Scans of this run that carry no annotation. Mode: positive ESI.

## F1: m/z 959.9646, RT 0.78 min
m/z,rel_int
212.0851,50.9
221.1051,33.3
223.1169,57.0
243.0846,55.3
260.0722,41.2
295.1842,62.3
325.1106,46.5
341.1954,41.2
347.0963,50.0
377.2283,40.4
388.1566,38.6
452.8177,37.7
481.7584,45.6
519.3499,43.0
574.8450,60.5
582.1513,38.6
639.0881,37.7
641.0447,53.5
720.0723,35.1
728.5528,51.8
790.9045,37.7
792.6723,60.5
797.4147,52.6
857.4453,44.7
866.8786,36.8
938.7922,51.8
959.9644,36.8
959.9749,100.0

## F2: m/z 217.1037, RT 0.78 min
m/z,rel_int
95.0474,33.9
102.0527,40.4
111.0766,26.9
127.1184,33.3
151.0071,29.2
155.0700,35.1
158.0076,27.5
158.0775,26.3
168.9929,29.8
171.9937,34.5
174.9815,31.0
175.0472,34.5
176.0429,47.9
176.0930,32.7
176.1115,31.0
183.1024,27.5
185.0418,35.7
191.0667,38.0
194.0433,32.7
194.9349,36.3
198.0377,36.8
199.0936,24.6
200.9693,25.7
201.1103,27.5
204.9514,31.0
207.0487,28.1
212.9500,31.0
217.1016,100.0

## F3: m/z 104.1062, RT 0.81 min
m/z,rel_int
95.0436,12.7
101.5232,5.1
104.1071,100.0

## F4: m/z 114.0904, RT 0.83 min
m/z,rel_int
80.0299,8.0
87.0441,7.8
95.0455,6.6
96.0814,7.0
97.1032,9.6
98.9397,4.3
102.0165,8.4
114.0915,100.0

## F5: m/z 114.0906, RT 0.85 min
m/z,rel_int
83.0402,9.0
87.0404,10.2
95.0048,10.9
114.0908,100.0

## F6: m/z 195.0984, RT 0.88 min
m/z,rel_int
83.0874,24.6
89.0569,17.9
99.0801,24.3
109.9585,15.7
121.0487,21.8
126.0313,16.1
126.9465,23.9
133.0841,30.0
133.1048,18.9
134.0330,13.9
136.1195,25.4
146.0260,16.1
149.0542,19.6
149.1003,18.9
155.1096,18.6
163.0401,14.3
163.0756,19.3
166.0749,15.0
167.0807,20.4
170.9758,16.1
171.0122,21.4
172.9964,18.9
174.0596,26.4
177.0955,18.9
179.1187,21.4
189.0987,33.6
191.1079,20.4
195.1004,100.0

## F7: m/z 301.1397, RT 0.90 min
m/z,rel_int
85.0285,21.9
87.0422,21.1
123.0803,25.3
135.1145,21.1
137.0607,41.4
140.0299,22.8
162.0641,27.4
171.1004,21.1
192.0571,38.0
199.0937,23.6
209.1536,24.5
215.0542,26.2
229.0473,21.1
229.1526,20.7
231.1069,23.2
254.2568,24.9
261.0508,29.1
264.1306,23.2
264.1662,28.7
267.2643,19.4
268.0677,21.9
271.0641,21.5
283.1695,24.9
283.2565,21.9
285.0225,20.3
289.0002,25.7
299.1904,21.9
301.1441,100.0

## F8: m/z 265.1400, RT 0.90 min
m/z,rel_int
83.0863,13.5
91.0529,13.0
99.0415,24.8
101.0548,12.5
105.0670,12.8
121.0967,12.8
142.0556,15.3
149.0929,13.0
159.0136,17.5
163.0755,14.5
171.0302,16.3
173.1008,18.0
176.9804,22.3
183.1018,14.3
191.1078,12.5
193.0005,14.5
195.1053,15.3
197.0484,19.3
203.0063,14.3
205.0851,18.5
207.0943,16.8
212.0647,14.0
212.1284,17.5
218.9463,16.5
223.0379,12.8
235.0983,14.5
244.0804,14.0
265.1394,100.0

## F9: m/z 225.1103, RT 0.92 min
m/z,rel_int
85.0615,27.8
93.0692,35.1
97.9671,32.5
99.0484,30.4
99.0801,35.1
111.0871,30.9
114.0506,29.3
123.0848,34.0
127.0780,29.8
127.1103,35.1
146.1053,27.8
154.9610,35.6
165.0822,34.5
167.0652,29.3
169.1169,28.8
172.9754,28.3
173.1271,27.2
178.0560,30.4
179.0708,26.7
183.1008,29.8
184.0182,27.2
189.0750,31.9
189.1041,29.8
191.0089,38.7
199.0125,27.8
207.1418,43.5
209.1509,27.8
225.1119,100.0

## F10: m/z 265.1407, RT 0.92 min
m/z,rel_int
89.0607,37.0
95.0474,28.9
97.0660,26.4
107.0697,60.1
113.0274,25.5
119.0924,29.3
131.0462,27.9
141.0930,33.2
149.9754,27.9
158.1100,31.7
161.1013,38.5
168.9670,34.6
173.0565,26.4
182.0789,33.2
186.1034,25.5
187.1082,27.9
189.1233,27.4
191.0364,27.9
198.0657,28.4
200.1303,27.4
202.0558,25.5
205.1194,26.4
207.0973,29.8
223.0961,27.4
223.1347,26.0
241.0484,30.3
247.1236,40.4
265.1410,100.0

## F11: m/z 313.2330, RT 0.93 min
m/z,rel_int
87.0459,19.3
91.0586,24.6
95.0823,18.6
130.1215,17.9
132.0929,21.6
135.0777,17.3
151.0388,15.3
165.0899,18.9
184.0775,15.9
213.1025,22.3
216.0876,16.6
216.1432,20.3
217.1527,16.6
223.0664,18.3
225.1009,22.6
226.1053,17.9
233.0666,17.9
243.1217,18.6
253.1520,19.6
257.0959,15.0
262.8528,16.6
271.2508,20.6
279.2025,19.9
281.1826,16.3
289.0578,19.9
291.1877,17.3
299.0634,15.3
313.2365,100.0

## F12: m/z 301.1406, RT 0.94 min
m/z,rel_int
81.0720,22.5
95.0844,22.5
96.0912,19.0
102.0949,24.1
123.0872,24.9
133.0843,18.2
137.0621,32.0
153.0959,27.3
155.0380,28.5
155.0781,20.9
160.9880,19.4
164.1132,30.0
169.0939,22.1
183.0999,17.4
198.1107,26.5
209.1195,19.4
215.0896,16.6
215.1858,19.0
223.1272,25.7
240.1214,17.4
266.1609,17.4
283.1800,23.7
283.2570,19.4
284.1041,19.4
284.1443,17.8
299.1737,19.0
299.2219,19.4
301.1386,100.0

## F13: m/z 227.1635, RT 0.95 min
m/z,rel_int
95.0844,37.8
96.0912,34.2
99.0446,41.5
105.0651,40.2
106.0742,42.1
109.0998,43.3
113.0741,42.1
114.0911,46.9
121.0651,41.5
121.0991,34.8
122.0724,40.8
127.1096,39.0
140.1125,36.6
151.1142,40.2
160.9829,37.2
167.0771,43.9
167.1477,37.2
173.1404,46.3
181.0504,36.0
186.9671,46.9
191.1480,58.5
204.0391,34.8
205.0086,37.8
208.0657,40.8
209.1506,67.1
210.1578,72.0
211.0958,35.4
227.1670,100.0

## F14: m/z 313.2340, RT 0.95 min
m/z,rel_int
111.0746,15.4
115.0956,16.3
121.0641,17.1
141.0554,14.4
144.9590,16.3
147.1165,12.7
149.0665,22.2
164.0688,16.5
166.1340,15.7
177.0469,16.3
189.1563,16.0
190.1310,13.5
195.0950,13.8
209.1022,19.0
219.1144,19.2
229.1440,14.6
230.1080,13.8
236.0780,15.7
245.1629,14.1
251.1508,13.0
267.1577,14.1
268.0518,16.0
271.0004,18.4
272.9236,13.5
277.1239,18.2
311.1829,13.3
311.2539,14.9
313.2350,100.0

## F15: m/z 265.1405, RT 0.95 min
m/z,rel_int
95.0882,16.2
105.0774,14.9
107.0737,17.7
115.0636,13.6
120.0796,16.4
127.0782,16.6
136.0709,11.6
149.1296,11.4
159.1192,14.9
163.0681,11.4
165.0825,14.4
166.9832,11.8
177.0336,11.6
184.0985,12.5
189.1044,12.9
195.0057,14.4
199.0772,12.9
207.0603,12.5
217.0798,14.2
221.0255,12.7
222.9835,12.0
223.0934,12.0
223.1528,16.2
226.1474,13.6
231.0892,14.9
247.2264,17.7
249.1562,19.7
265.1410,100.0

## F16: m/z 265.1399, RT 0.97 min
m/z,rel_int
99.0446,26.1
103.0614,27.2
107.0737,30.4
121.0247,27.2
121.0991,18.8
123.1167,25.7
127.0467,22.8
129.0918,21.0
136.0801,21.4
147.1188,20.7
165.0645,23.2
167.1116,24.3
172.1007,22.1
180.0726,23.5
189.0496,19.9
191.1025,19.6
203.0746,21.0
205.1269,23.9
207.0974,20.7
209.1165,20.3
217.0826,21.7
219.0298,19.6
225.0314,21.4
230.0717,19.9
231.1404,25.4
235.0072,21.0
246.1412,19.2
265.1421,100.0

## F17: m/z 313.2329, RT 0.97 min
m/z,rel_int
81.0719,27.2
97.0622,17.2
123.0783,14.2
127.0759,21.1
139.1070,17.8
154.0814,15.4
159.0815,20.5
183.0972,15.4
188.0341,15.7
209.1079,14.8
227.2039,15.1
235.0894,21.1
235.1748,15.1
237.1148,15.7
247.0997,25.1
253.2471,17.8
254.1020,32.3
260.2102,16.6
263.0755,19.6
271.2707,17.5
293.1672,22.1
294.2253,21.8
295.2322,15.1
304.1909,15.7
311.1196,16.0
311.1787,14.8
311.2528,18.1
313.2350,100.0

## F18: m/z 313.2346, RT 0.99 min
m/z,rel_int
99.0782,20.1
100.0820,19.5
101.0190,19.5
153.0270,21.4
154.9859,15.4
157.0968,15.7
166.0698,19.2
171.1111,17.9
177.0944,17.6
181.1199,15.4
182.0683,16.0
193.0671,17.9
231.2099,23.0
237.0872,16.7
250.0900,20.8
261.1089,20.1
265.1173,17.0
268.0126,17.3
271.9685,17.9
277.1833,15.7
277.2131,16.0
284.0168,15.7
284.1006,20.8
295.1877,19.8
297.0111,17.6
303.0685,16.7
311.1476,16.0
313.2355,100.0

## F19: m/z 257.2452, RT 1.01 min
m/z,rel_int
85.0998,39.2
87.0441,33.8
88.0766,45.4
89.0626,56.2
93.0693,41.5
97.1014,63.1
98.0656,42.3
111.1165,38.5
112.0426,39.2
133.0857,41.5
137.0606,43.8
151.0708,39.2
171.9886,46.9
172.9703,39.2
179.1135,44.6
197.0822,36.2
198.0323,36.2
199.0940,48.5
212.9315,38.5
213.0911,40.8
214.0499,43.1
219.0584,34.6
220.0718,46.1
221.1496,66.9
226.0756,44.6
238.1033,54.6
239.1634,51.6
257.2463,100.0

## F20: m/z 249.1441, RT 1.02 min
m/z,rel_int
97.0935,45.0
98.0991,43.8
105.0712,27.5
107.0860,46.2
109.0972,62.5
110.0691,11.2
127.0042,68.8
135.0477,78.8
147.0778,61.2
153.0196,75.0
169.1248,77.5
173.7871,17.5
189.1262,56.2
193.0202,51.3
197.0515,30.0
198.0015,50.0
203.0944,86.2
204.0504,58.7
209.1165,45.0
211.0616,35.0
217.1471,86.2
219.0967,73.7
221.0668,78.8
229.0837,100.0
231.0921,66.3
233.1457,86.2
235.0681,67.5
249.1460,100.0

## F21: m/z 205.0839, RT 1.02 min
m/z,rel_int
95.0475,43.8
97.1033,40.6
107.0737,26.2
123.0849,41.3
123.1378,5.0
137.0326,37.5
142.0487,35.6
143.0908,41.3
144.0699,29.4
148.9693,34.4
149.0251,37.5
151.1118,35.0
153.0909,33.7
160.0937,35.0
162.9919,15.6
163.0275,37.5
165.0594,41.9
171.0981,35.0
177.1235,29.4
178.1251,35.0
182.9035,21.9
184.0912,40.6
186.9507,33.1
187.0486,55.0
187.0958,100.0
188.0696,25.6
188.0995,31.2
190.1199,31.2

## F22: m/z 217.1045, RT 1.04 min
m/z,rel_int
100.0244,25.4
106.0721,22.8
111.0432,23.7
112.9895,23.7
117.0683,22.8
135.1147,30.6
137.1048,20.7
141.0960,33.6
155.0701,29.3
155.1147,23.3
157.0370,24.1
158.0376,19.4
160.1616,28.4
171.0669,21.1
172.1086,20.3
176.0931,24.1
181.0985,19.8
181.1226,22.8
181.1547,29.7
183.1025,28.0
192.9787,26.7
198.1498,20.7
199.0996,21.1
199.1277,31.0
199.9477,22.8
201.1442,19.8
211.0760,22.0
217.1037,100.0

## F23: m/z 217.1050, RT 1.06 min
m/z,rel_int
84.9590,15.7
93.0731,17.7
97.1053,11.7
131.9765,9.3
135.0616,13.5
139.0531,18.5
139.0719,10.7
155.1023,11.2
157.0221,12.5
157.0894,11.2
158.0851,17.7
161.0535,12.0
173.0776,10.2
181.1199,11.2
182.0254,13.7
183.0891,12.5
188.1050,12.2
190.1391,15.7
199.0603,11.5
199.0912,12.5
199.1305,9.5
200.0602,7.0
201.0512,13.5
201.1499,16.0
205.9119,9.5
206.0974,14.0
212.0737,8.3
217.1043,100.0

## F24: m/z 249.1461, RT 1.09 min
m/z,rel_int
107.0819,17.2
111.0389,35.0
113.9636,30.6
121.0443,29.3
125.0579,23.6
125.0979,38.8
141.0505,43.9
151.0780,38.8
157.0644,29.3
169.1222,36.9
173.0775,36.3
181.0583,31.8
183.1025,40.1
187.0593,21.0
188.0340,42.0
191.1437,39.5
205.0340,25.5
207.1040,43.3
211.0644,30.6
212.1575,39.5
218.0766,40.1
221.1199,26.8
229.1317,31.8
231.1373,33.8
232.1116,36.3
233.1152,31.2
246.0881,22.3
249.1488,100.0

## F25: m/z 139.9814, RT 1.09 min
m/z,rel_int
91.0321,24.2
95.0474,23.8
95.0820,23.8
96.0833,26.2
98.9526,17.9
100.0283,25.0
109.0348,12.9
114.0889,20.0
115.9695,17.9
117.0381,10.8
117.9626,24.2
121.9647,20.8
122.0240,45.4
131.9901,7.9
137.0256,15.0
139.9791,100.0

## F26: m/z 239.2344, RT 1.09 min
m/z,rel_int
95.0571,79.0
97.0641,89.5
105.0650,64.5
108.0882,63.2
109.0971,75.0
111.1102,76.3
119.0848,68.5
121.1012,77.7
123.0452,65.8
133.1002,73.7
153.0933,64.5
155.0502,80.3
164.0851,68.5
175.1130,79.0
176.1036,81.6
181.0838,100.0
194.1292,73.7
197.1072,69.8
203.1765,69.8
209.0417,89.5
212.0823,75.0
217.0532,75.0
220.0510,67.1
221.0933,76.3
221.1170,71.1
221.1997,76.3
223.0427,75.0
223.9522,69.8

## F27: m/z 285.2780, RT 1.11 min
m/z,rel_int
97.0680,67.9
98.0065,86.9
114.1271,71.4
123.0804,81.0
127.0713,52.4
137.0954,69.1
142.1008,59.5
177.1605,53.6
179.0682,70.2
185.1148,52.4
197.0933,63.1
198.1441,52.4
199.0042,69.1
207.0144,53.6
209.1509,67.9
211.9317,57.2
217.0444,54.8
225.1557,77.4
231.2129,67.9
235.0455,72.6
241.0525,75.0
247.0340,61.9
249.0504,56.0
251.9168,63.1
264.0566,100.0
267.1541,52.4
267.1963,75.0
268.0484,54.8

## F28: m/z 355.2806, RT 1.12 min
m/z,rel_int
158.0526,24.6
177.0944,22.4
178.9884,23.5
181.0583,24.6
183.0568,32.3
183.0955,91.8
184.1019,26.8
199.0939,45.9
214.9961,27.9
215.0632,27.9
217.0034,36.6
225.1110,32.3
227.0600,32.3
227.1109,24.6
229.1288,30.6
240.2414,27.9
241.0741,31.2
242.1216,35.0
244.0092,29.0
261.0800,26.2
263.0818,29.0
269.0757,36.6
279.0333,23.5
297.1927,26.8
307.1104,26.2
353.1338,30.6
353.1898,22.9
355.2806,100.0

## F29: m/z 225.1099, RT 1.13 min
m/z,rel_int
89.0589,24.9
94.0674,24.9
95.0863,21.1
97.0661,24.5
109.0640,22.6
119.0643,23.4
121.0996,23.0
123.1167,24.9
125.0936,21.5
129.0309,23.8
133.1003,24.1
137.0955,20.7
141.0908,23.4
149.1028,27.6
151.0757,22.2
153.0910,29.1
159.9693,21.5
170.0595,24.9
178.0774,26.4
184.0777,31.0
199.1389,22.2
201.0512,24.9
203.0350,21.1
204.0532,21.5
207.1022,37.5
207.1382,53.3
209.1537,23.0
225.1076,100.0

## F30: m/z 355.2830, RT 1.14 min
m/z,rel_int
85.0286,27.8
87.0423,43.8
109.0993,23.5
169.0499,38.0
172.1112,30.5
181.0772,19.3
183.1038,57.8
184.7878,15.5
193.0340,30.5
194.0850,25.7
196.0537,18.2
199.0548,24.6
209.0780,32.6
210.0836,39.0
219.0025,24.6
255.0093,32.1
259.0251,25.1
259.1211,17.1
279.1862,21.4
293.9084,33.2
295.0683,22.5
331.2441,23.0
336.2781,25.7
337.2047,24.1
338.0815,34.8
339.0033,28.3
353.1714,26.7
355.2802,100.0

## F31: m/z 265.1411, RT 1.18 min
m/z,rel_int
95.0833,27.4
98.9773,30.6
107.0675,25.3
147.0802,27.4
157.0096,35.5
159.0815,26.9
163.1112,26.9
173.1324,25.3
182.0575,33.3
205.0085,28.5
205.0910,53.2
209.0848,31.2
209.1116,29.6
211.1106,28.0
213.9771,29.0
218.9259,26.3
219.0289,30.6
223.0962,26.3
225.1184,26.9
237.0658,26.9
240.0781,25.8
241.1420,33.3
244.0511,29.6
247.0372,25.8
248.0913,32.3
249.1463,56.4
253.1679,37.6
265.1378,100.0

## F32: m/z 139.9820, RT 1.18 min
m/z,rel_int
81.0326,21.6
82.0288,25.8
95.0843,8.1
97.0641,16.5
98.9538,19.2
98.9812,14.7
102.9685,16.2
109.0452,24.0
113.0444,15.0
113.0951,15.6
113.9573,13.2
114.0846,13.8
116.9636,12.9
117.0532,13.2
117.9691,13.5
121.0225,16.8
121.9735,21.3
122.1053,22.8
122.9724,12.3
123.0253,13.8
126.9660,11.1
128.9653,19.2
137.0270,12.9
139.9833,100.0

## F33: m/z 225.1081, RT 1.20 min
m/z,rel_int
95.0514,23.2
109.0287,22.2
121.1079,21.1
123.0806,25.7
123.1159,22.5
128.0392,31.7
129.0919,25.0
140.0325,21.1
143.1100,22.5
147.0755,21.1
147.1237,47.9
149.0956,20.8
163.0758,21.8
167.0652,22.5
168.0717,27.8
171.1164,23.2
181.1180,21.1
183.0193,24.3
183.1017,23.9
189.1290,37.3
191.1412,43.7
193.0783,21.8
194.0851,23.6
207.0404,25.7
207.1013,20.8
207.1385,43.3
208.1432,34.5
225.1084,100.0

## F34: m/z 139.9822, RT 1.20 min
m/z,rel_int
81.0720,37.3
91.0322,12.7
97.0621,45.2
97.9594,28.5
97.9889,21.9
98.9517,20.2
98.9813,19.7
111.0412,28.5
111.0768,22.8
113.0678,32.0
113.0952,18.9
115.9675,23.7
116.9647,47.8
118.0470,22.8
119.0210,27.2
119.0561,39.0
121.0620,25.9
121.9737,60.1
122.0417,4.4
139.9816,100.0

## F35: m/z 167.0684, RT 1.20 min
m/z,rel_int
84.9608,100.0
85.0250,25.4
97.0250,32.5
97.0662,65.9
98.0618,44.4
98.9556,37.3
105.0428,50.0
107.0747,46.0
107.0826,21.4
107.0873,52.4
111.0412,46.0
124.0840,45.2
125.9802,45.2
126.0293,33.3
126.9550,50.0
126.9841,36.5
127.0087,11.9
128.0212,65.9
133.0453,49.2
136.1057,50.8
136.9420,28.6
141.0554,34.9
145.0046,12.7
149.0446,49.2
152.9755,51.6
156.9948,44.4
162.0087,44.4
167.0677,40.5

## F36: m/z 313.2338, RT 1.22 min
m/z,rel_int
115.0402,18.7
123.0761,16.0
125.0932,35.6
133.1026,17.2
149.0276,21.0
149.0640,26.0
155.0652,29.7
157.0321,26.2
158.1327,19.8
183.0435,15.2
183.0973,22.4
195.1085,24.2
245.0833,19.5
252.1033,16.9
254.0546,21.0
259.1884,21.6
259.9636,16.6
273.1832,17.2
277.1286,16.6
278.1874,17.8
290.1476,20.7
291.0633,17.2
292.1864,22.4
293.2068,14.9
296.1997,15.5
297.0593,21.0
297.2341,22.4
313.2346,100.0

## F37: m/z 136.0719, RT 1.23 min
m/z,rel_int
88.9520,24.6
95.0824,27.2
119.1316,14.1
136.0749,100.0

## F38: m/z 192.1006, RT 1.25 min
m/z,rel_int
107.9538,22.5
108.9518,27.0
109.0286,31.5
109.0618,29.3
111.0766,21.6
118.9601,9.0
119.0512,5.9
121.9723,25.2
127.0601,20.3
128.1448,22.5
133.0635,32.4
135.1239,27.9
137.1303,27.5
139.0735,36.5
139.9806,49.1
149.9633,18.9
151.9516,19.4
160.0458,14.9
165.0542,16.7
167.9770,54.9
168.0741,25.7
168.9770,20.3
169.9712,23.0
170.9650,31.5
171.0512,34.7
175.0893,27.5
183.0298,14.9
192.1009,100.0

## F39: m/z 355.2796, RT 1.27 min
m/z,rel_int
121.1056,15.1
133.0910,23.9
139.0741,16.8
165.0848,18.9
167.0627,22.2
175.1288,21.5
183.0950,38.0
185.0769,15.5
195.0971,19.9
197.1211,24.2
202.1406,16.8
205.0681,15.1
221.0785,17.8
225.0274,15.5
235.0436,17.5
245.0444,18.2
247.2433,15.5
251.1222,16.5
269.0616,17.2
278.1075,19.2
288.0785,16.8
295.0510,25.9
320.0794,20.9
330.9942,15.1
331.0630,22.6
338.1908,18.2
353.2346,17.5
355.2787,100.0

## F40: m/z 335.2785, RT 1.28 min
m/z,rel_int
89.0619,44.7
103.0775,46.4
107.0448,45.5
133.0795,47.3
136.0754,62.5
141.1638,48.2
151.0975,70.5
164.0901,62.5
181.0818,57.1
185.1905,50.0
190.9678,55.4
191.0200,72.3
192.1179,50.0
193.0642,51.8
195.1221,92.9
196.1259,53.6
199.0602,51.8
207.0687,67.0
223.0011,69.7
223.0397,49.1
246.0350,51.8
256.1310,47.3
261.0671,68.8
262.9399,48.2
280.0470,44.7
294.0990,48.2
328.1574,51.8
333.2029,100.0

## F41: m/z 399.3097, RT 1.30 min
m/z,rel_int
101.0970,22.6
114.0911,26.1
133.0865,21.7
149.0130,26.1
172.1321,27.4
183.0407,27.4
199.0745,26.5
211.0443,27.8
212.0898,29.1
224.1219,21.7
228.0378,24.4
237.1179,33.0
239.0920,43.0
239.1235,24.4
241.1020,26.5
245.1597,22.6
254.1274,34.4
266.1543,22.2
299.1642,22.6
342.1732,30.4
348.1975,23.0
365.0990,22.2
375.8051,27.8
379.2082,26.1
387.1704,21.7
389.1955,28.7
397.2971,34.8
399.3125,100.0

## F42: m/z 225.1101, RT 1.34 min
m/z,rel_int
86.0564,16.1
97.9677,40.7
109.1013,16.7
123.0871,23.4
125.0624,16.4
127.1139,21.0
130.0853,16.1
135.0824,19.5
138.0912,17.3
139.9783,17.6
141.9548,30.4
147.0609,20.4
147.1212,21.0
159.0665,20.4
159.9679,31.3
164.1157,23.4
165.1260,23.4
167.1142,23.7
179.0762,21.9
182.9788,15.8
184.9824,15.8
186.0547,17.6
191.1025,15.5
191.1410,15.5
203.1057,22.8
209.1194,15.5
209.1579,19.5
225.1108,100.0

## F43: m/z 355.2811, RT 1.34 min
m/z,rel_int
83.0493,16.9
127.0736,23.4
139.0343,18.8
141.0930,23.0
180.9487,19.9
180.9942,23.0
181.0809,19.5
183.0957,45.2
183.1913,15.7
189.0441,18.8
194.1985,26.4
197.0654,19.5
197.1128,22.2
198.8948,25.3
205.0825,22.2
213.0214,20.3
223.1032,17.6
223.1407,17.2
227.1259,24.1
238.0279,14.9
239.1272,15.3
240.2137,16.5
266.0536,19.2
320.9943,32.2
331.2259,23.8
353.1675,19.5
353.2086,37.5
355.2802,100.0

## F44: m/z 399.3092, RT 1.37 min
m/z,rel_int
97.0681,18.9
98.9813,27.7
102.0989,19.7
148.0608,16.8
157.0794,18.9
184.1047,20.0
194.0823,16.8
199.0645,35.8
215.0312,20.3
223.0963,21.4
235.1200,20.0
237.0703,23.5
237.1179,22.5
239.0849,28.4
239.1273,21.1
245.0757,21.4
254.0165,20.7
255.0346,21.4
282.0804,18.2
283.1164,24.2
299.1593,33.3
325.6918,21.1
330.8101,16.8
339.1570,21.4
359.2009,25.3
383.1050,17.9
397.1980,18.9
399.3075,100.0

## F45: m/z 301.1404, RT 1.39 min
m/z,rel_int
97.0661,20.6
99.0802,25.5
107.0491,21.4
112.0869,19.8
121.0291,29.2
123.0761,30.3
127.0714,23.6
133.0591,24.7
137.0574,38.2
155.1172,25.1
167.0745,21.7
173.0044,21.0
182.1650,21.4
183.1045,24.3
193.0534,24.0
193.0948,20.2
193.1528,22.5
194.9668,23.6
202.0787,22.1
213.0477,23.2
213.0854,21.0
218.1033,22.9
232.1664,26.2
242.0940,24.0
259.9699,24.3
281.1978,20.6
283.1500,24.3
301.1394,100.0

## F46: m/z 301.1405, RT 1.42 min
m/z,rel_int
96.0386,30.1
109.1014,22.1
125.0936,22.1
137.0544,24.5
144.1154,22.1
157.0620,24.9
159.0666,19.7
169.0733,22.1
176.1698,20.9
181.0478,23.3
182.0523,24.1
183.0924,23.7
193.1363,32.1
205.0941,21.7
211.0675,25.3
221.9635,26.1
223.0964,26.1
228.0649,23.3
232.0574,19.7
243.1314,23.7
266.1479,23.7
267.0601,26.1
273.0420,20.9
277.1108,22.1
283.1266,21.3
285.2816,26.5
299.1738,20.5
301.1378,100.0

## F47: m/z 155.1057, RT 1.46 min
m/z,rel_int
95.0475,31.9
95.0872,53.2
109.0986,100.0
112.0426,36.2
113.9573,27.7
114.0316,41.1
119.0882,42.6
125.0358,48.2
128.1427,22.0
137.0234,36.9
137.0989,45.4
155.1049,78.0

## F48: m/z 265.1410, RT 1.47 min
m/z,rel_int
99.0446,23.9
107.0728,25.4
119.0860,22.4
121.0400,19.8
146.0622,22.1
153.0024,21.7
159.0039,18.8
166.0673,23.5
174.1070,23.9
177.9580,21.7
178.1198,19.1
193.1169,19.5
205.1348,20.6
207.0632,20.6
209.1195,19.1
221.9604,19.8
223.9880,21.0
224.0833,25.7
225.1529,21.7
227.0692,22.8
236.9955,23.5
242.9826,21.3
247.2373,39.7
247.9725,20.6
248.1353,21.3
249.0851,22.1
249.1438,34.9
265.1417,100.0

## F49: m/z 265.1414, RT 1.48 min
m/z,rel_int
78.9805,24.7
95.0824,19.8
109.0266,26.3
109.0640,21.8
109.1055,23.0
123.0827,23.9
124.0441,28.8
127.1476,18.5
129.0580,25.5
130.0922,23.0
135.1194,18.5
137.9512,28.4
143.1099,19.8
165.0876,30.4
175.1526,28.4
179.1029,19.8
184.9338,23.9
187.1057,18.1
206.1288,26.3
207.0610,21.0
209.1198,29.6
224.9829,30.4
235.0957,22.6
238.1722,21.0
247.1373,25.5
249.1134,22.6
259.0923,31.7
265.1425,100.0

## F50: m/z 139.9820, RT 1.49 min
m/z,rel_int
93.0712,25.6
97.0583,26.1
98.9543,48.3
98.9833,24.1
99.0822,20.7
105.0651,30.5
112.0385,31.0
114.0953,30.1
116.9682,46.3
120.0360,25.1
121.0247,16.7
121.9672,36.9
122.0263,26.1
123.0826,26.6
124.0374,30.5
125.0447,32.5
126.9549,28.1
127.0468,28.1
132.0588,34.5
133.0086,4.4
134.9739,21.7
137.0210,31.5
137.0676,8.9
139.9815,100.0

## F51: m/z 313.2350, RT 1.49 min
m/z,rel_int
105.0692,24.0
107.0902,11.7
119.0839,14.9
120.0861,17.6
123.0805,15.2
143.1075,15.7
149.0179,14.1
151.0830,16.0
153.0885,18.4
165.1259,13.3
183.1026,12.0
189.1290,12.3
197.0822,17.6
203.1398,16.0
205.1566,18.4
215.1508,12.5
221.0255,13.6
223.8899,13.9
225.0813,14.4
225.1499,17.1
232.9273,14.9
239.9797,12.8
257.0133,15.2
263.0821,17.6
290.0493,15.2
293.2077,17.9
294.1227,12.8
313.2326,100.0

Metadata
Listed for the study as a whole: Homo sapiens, environmental samples
Instrument: maXis
Preparation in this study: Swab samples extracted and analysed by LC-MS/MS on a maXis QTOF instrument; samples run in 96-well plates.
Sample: material: house floor surface
Data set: Amazon skin and environmental samples
Accession: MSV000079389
